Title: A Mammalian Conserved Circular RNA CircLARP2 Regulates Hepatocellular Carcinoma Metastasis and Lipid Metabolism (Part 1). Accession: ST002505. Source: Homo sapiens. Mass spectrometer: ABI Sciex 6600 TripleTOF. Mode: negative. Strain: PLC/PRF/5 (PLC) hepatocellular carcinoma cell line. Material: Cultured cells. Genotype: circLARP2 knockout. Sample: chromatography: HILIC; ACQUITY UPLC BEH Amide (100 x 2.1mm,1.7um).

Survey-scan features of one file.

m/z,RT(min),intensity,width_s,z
87.002,0.34,3.2e3,4,-
239.064,0.34,2.9e3,7,-
82.954,0.34,2.5e3,3,-
129.093,0.34,2.0e3,9,-
183.008,0.34,1.2e3,4,-
166.014,0.34,1.0e3,6,-
245.082,0.35,4.8e3,4,-
188.985,0.35,4.7e3,4,-
692.124,0.35,3.5e3,3,1
158.127,0.35,1.9e3,12,-
217.050,0.35,1.6e3,3,-
244.088,0.35,1.4e3,4,-
435.098,0.35,1.4e3,3,-
221.084,0.35,1.3e3,7,-
257.047,0.36,9.0e3,3,-
215.038,0.36,4.1e3,3,-
378.152,0.36,3.7e3,3,-
230.994,0.36,2.8e3,3,-
214.075,0.36,1.1e3,5,-
350.123,0.38,7.9e3,5,1
107.049,0.38,5.9e3,3,-
197.017,0.38,3.0e3,7,-
93.033,0.38,2.1e3,6,-
174.987,0.38,1.3e3,5,-
200.060,0.38,1.1e3,5,-
485.215,0.38,1.1e3,5,-
372.060,0.39,7.9e3,5,-
369.038,0.39,3.8e3,3,1
268.068,0.39,3.2e3,3,-
278.075,0.39,2.8e3,3,-
550.284,0.39,2.5e3,3,-
203.003,0.40,7.7e3,7,-
213.151,0.40,6.5e3,6,-
338.205,0.40,5.2e3,5,-
186.461,0.40,4.9e3,4,-
409.261,0.40,3.6e3,5,-
217.016,0.40,3.1e3,11,-
367.215,0.40,2.9e3,3,-
395.241,0.40,1.6e3,5,-
378.158,0.40,1.4e3,4,-
